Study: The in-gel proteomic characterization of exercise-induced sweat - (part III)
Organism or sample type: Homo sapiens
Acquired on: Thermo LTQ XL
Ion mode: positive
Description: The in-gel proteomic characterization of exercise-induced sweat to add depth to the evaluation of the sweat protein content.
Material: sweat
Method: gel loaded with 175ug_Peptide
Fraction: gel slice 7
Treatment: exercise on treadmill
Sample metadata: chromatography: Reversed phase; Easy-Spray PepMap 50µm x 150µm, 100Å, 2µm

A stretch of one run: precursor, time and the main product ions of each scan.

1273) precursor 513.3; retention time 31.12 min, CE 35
175.1 (62) | 311.1 (59) | 339.2 (101) | 398.9 (89) | 419.1 (87) | 453.4 (95) | 466.9 (97) | 469.1 (116) | 477.0 (152) | 479.3 (82) | 493.2 (119) | 494.4 (206) | 495.1 (1000) | 496.3 (408)

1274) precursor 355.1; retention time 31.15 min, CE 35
267.0 (1000) | 283.0 (34) | 284.4 (44) | 285.1 (82) | 309.2 (33) | 310.1 (31) | 311.1 (89) | 319.2 (46) | 326.8 (61) | 334.8 (46) | 336.9 (762) | 337.9 (76) | 339.1 (48) | 355.0 (41)

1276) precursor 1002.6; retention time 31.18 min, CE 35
597.3 (69) | 683.4 (85) | 701.3 (66) | 764.4 (220) | 782.3 (257) | 796.4 (176) | 800.4 (417) | 814.3 (248) | 877.4 (316) | 895.4 (653) | 896.5 (70) | 913.4 (1000) | 983.9 (86) | 984.6 (229)

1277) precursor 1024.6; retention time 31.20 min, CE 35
822.6 (92) | 907.7 (619) | 909.5 (234) | 935.4 (298) | 953.6 (1000) | 962.7 (111) | 970.9 (87) | 980.5 (740) | 988.1 (146) | 989.0 (91) | 994.3 (117) | 1005.8 (327) | 1006.7 (956) | 1007.6 (104)

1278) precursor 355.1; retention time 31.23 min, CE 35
261.0 (56) | 267.0 (1000) | 284.1 (45) | 284.9 (137) | 309.0 (35) | 311.0 (98) | 314.1 (43) | 319.1 (51) | 327.0 (59) | 336.3 (146) | 337.0 (670) | 338.0 (72) | 339.1 (49) | 354.8 (73)

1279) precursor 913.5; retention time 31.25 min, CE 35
778.1 (118) | 796.3 (153) | 798.8 (361) | 850.5 (130) | 859.5 (106) | 866.8 (164) | 869.7 (141) | 877.2 (678) | 885.3 (110) | 893.2 (336) | 894.2 (192) | 895.0 (1000) | 895.6 (719) | 896.4 (146)

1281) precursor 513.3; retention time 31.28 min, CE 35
175.1 (76) | 311.2 (89) | 339.3 (120) | 399.1 (115) | 418.9 (77) | 453.1 (107) | 454.6 (81) | 469.2 (99) | 477.1 (118) | 479.4 (80) | 493.0 (120) | 494.4 (244) | 495.1 (1000) | 496.2 (466)

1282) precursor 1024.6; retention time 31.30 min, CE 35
723.5 (123) | 794.6 (196) | 840.5 (115) | 907.5 (541) | 909.7 (256) | 935.5 (274) | 943.8 (104) | 953.6 (1000) | 978.0 (96) | 980.6 (848) | 988.6 (105) | 994.6 (214) | 1006.0 (713) | 1006.7 (791)

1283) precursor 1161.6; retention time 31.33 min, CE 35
454.3 (358) | 859.4 (275) | 940.2 (371) | 985.9 (266) | 1024.3 (320) | 1046.7 (874) | 1062.9 (284) | 1116.1 (405) | 1125.5 (638) | 1128.7 (313) | 1137.3 (295) | 1142.8 (1000) | 1143.7 (946) | 1144.6 (892)

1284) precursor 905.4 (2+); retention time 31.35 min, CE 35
705.3 (153) | 768.8 (145) | 773.0 (125) | 790.9 (458) | 792.4 (384) | 858.9 (175) | 860.8 (126) | 868.4 (194) | 869.3 (317) | 884.7 (137) | 886.8 (917) | 887.5 (1000) | 888.3 (195) | 1000.4 (210)

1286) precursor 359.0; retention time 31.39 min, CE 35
265.0 (70) | 270.0 (49) | 303.0 (57) | 314.9 (133) | 318.1 (72) | 323.1 (56) | 324.0 (42) | 327.0 (62) | 331.0 (64) | 338.9 (102) | 340.4 (284) | 341.0 (1000) | 342.1 (90) | 358.9 (84)

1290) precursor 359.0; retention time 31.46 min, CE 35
175.2 (33) | 245.2 (35) | 264.9 (33) | 286.9 (40) | 314.9 (89) | 317.8 (52) | 323.1 (54) | 324.1 (33) | 330.6 (52) | 339.1 (82) | 340.3 (182) | 341.0 (1000) | 342.0 (78) | 358.7 (78)

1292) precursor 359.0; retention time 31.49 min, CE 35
229.2 (47) | 245.2 (52) | 269.0 (56) | 270.0 (47) | 301.0 (46) | 312.8 (53) | 314.9 (73) | 318.0 (55) | 323.3 (61) | 326.9 (65) | 338.9 (94) | 340.3 (302) | 341.0 (1000) | 342.1 (100)

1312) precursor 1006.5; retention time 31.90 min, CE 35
488.1 (169) | 656.3 (396) | 670.4 (138) | 674.4 (111) | 688.4 (103) | 725.4 (88) | 803.4 (115) | 820.4 (1000) | 838.3 (446) | 856.5 (273) | 874.5 (122) | 987.6 (109) | 988.4 (162) | 989.4 (117)

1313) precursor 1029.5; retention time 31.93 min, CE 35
868.5 (43) | 869.6 (38) | 896.5 (37) | 914.3 (39) | 914.9 (71) | 915.8 (27) | 983.5 (25) | 992.9 (37) | 993.7 (24) | 999.6 (24) | 1008.9 (24) | 1010.8 (140) | 1011.5 (1000) | 1012.6 (523)

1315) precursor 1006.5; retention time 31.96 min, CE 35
389.3 (115) | 488.2 (148) | 557.3 (136) | 656.4 (462) | 670.3 (184) | 688.4 (147) | 803.4 (118) | 820.4 (1000) | 837.8 (97) | 838.5 (316) | 856.4 (215) | 874.6 (116) | 988.5 (130) | 989.5 (107)

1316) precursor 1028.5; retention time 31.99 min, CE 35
868.5 (40) | 896.4 (52) | 913.5 (37) | 914.5 (61) | 939.7 (24) | 992.1 (24) | 1010.4 (66) | 1011.5 (1000)

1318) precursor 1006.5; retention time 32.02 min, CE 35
389.2 (117) | 488.4 (105) | 656.3 (533) | 670.4 (179) | 674.3 (107) | 688.4 (102) | 725.4 (154) | 803.6 (88) | 820.3 (1000) | 838.3 (436) | 856.3 (247) | 874.4 (129) | 988.2 (135) | 989.3 (123)

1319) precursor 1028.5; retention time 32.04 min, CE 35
868.6 (82) | 896.5 (48) | 913.8 (45) | 914.6 (46) | 939.6 (32) | 981.7 (24) | 991.9 (34) | 998.3 (24) | 1005.1 (20) | 1010.0 (82) | 1011.6 (1000)

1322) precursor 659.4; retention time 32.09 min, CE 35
401.4 (325) | 522.9 (92) | 545.1 (150) | 562.9 (76) | 565.0 (122) | 597.2 (77) | 612.8 (96) | 614.9 (109) | 615.5 (90) | 622.9 (198) | 631.0 (71) | 639.0 (223) | 640.4 (237) | 641.2 (1000)

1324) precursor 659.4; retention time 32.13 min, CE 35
372.1 (93) | 401.3 (477) | 523.0 (75) | 544.8 (222) | 563.1 (90) | 564.9 (78) | 612.9 (80) | 615.2 (184) | 621.2 (109) | 622.9 (360) | 638.6 (88) | 639.3 (125) | 641.0 (1000) | 642.1 (208)

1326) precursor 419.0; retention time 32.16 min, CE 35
324.9 (132) | 330.1 (55) | 358.3 (42) | 361.0 (52) | 373.1 (64) | 374.1 (79) | 375.1 (135) | 376.0 (46) | 383.1 (96) | 399.2 (124) | 400.2 (333) | 401.0 (1000) | 402.1 (68) | 418.8 (107)

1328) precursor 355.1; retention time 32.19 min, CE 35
261.0 (41) | 267.0 (1000) | 284.8 (133) | 299.0 (36) | 309.9 (32) | 311.0 (78) | 314.0 (56) | 319.1 (29) | 327.2 (46) | 336.4 (137) | 337.0 (611) | 338.1 (48) | 339.0 (48) | 354.8 (60)

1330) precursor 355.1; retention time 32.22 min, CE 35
267.1 (1000) | 284.4 (56) | 285.1 (83) | 295.0 (36) | 311.0 (69) | 314.1 (42) | 319.0 (37) | 326.8 (88) | 334.9 (33) | 336.3 (91) | 337.0 (646) | 338.0 (68) | 339.2 (36) | 354.9 (56)

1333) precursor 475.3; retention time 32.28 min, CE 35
249.2 (64) | 344.2 (48) | 361.1 (91) | 362.3 (185) | 363.2 (46) | 380.9 (146) | 431.0 (82) | 439.0 (212) | 446.8 (55) | 454.9 (163) | 456.4 (271) | 457.3 (1000) | 458.3 (322) | 475.6 (55)

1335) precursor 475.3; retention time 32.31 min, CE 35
249.2 (75) | 344.2 (64) | 361.1 (58) | 362.3 (286) | 363.2 (48) | 381.0 (68) | 431.1 (70) | 437.1 (54) | 439.0 (149) | 455.0 (62) | 456.5 (102) | 457.2 (1000) | 458.2 (278) | 474.9 (51)

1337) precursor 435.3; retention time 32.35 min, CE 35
208.3 (65) | 209.1 (297) | 226.2 (108) | 321.2 (193) | 322.3 (1000) | 339.3 (124) | 340.8 (67) | 391.0 (114) | 398.9 (91) | 407.2 (41) | 415.0 (55) | 417.0 (710) | 418.1 (142) | 435.0 (49)

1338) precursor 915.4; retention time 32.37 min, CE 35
713.5 (36) | 725.3 (36) | 741.3 (22) | 770.5 (32) | 798.4 (38) | 799.4 (28) | 800.8 (46) | 816.4 (1000) | 817.4 (91) | 824.4 (111) | 878.9 (30) | 896.8 (108) | 897.6 (62) | 898.4 (124)

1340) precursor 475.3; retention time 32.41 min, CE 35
249.1 (102) | 344.2 (109) | 361.3 (65) | 362.3 (361) | 363.4 (65) | 380.4 (50) | 381.2 (49) | 431.0 (45) | 438.9 (103) | 446.9 (30) | 455.0 (55) | 456.6 (170) | 457.4 (1000) | 458.3 (257)

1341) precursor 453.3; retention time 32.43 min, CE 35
209.0 (160) | 227.1 (48) | 228.1 (253) | 322.2 (681) | 339.1 (33) | 340.3 (193) | 341.3 (156) | 358.9 (29) | 409.1 (41) | 417.0 (37) | 433.1 (58) | 434.5 (76) | 435.3 (1000) | 436.1 (53)
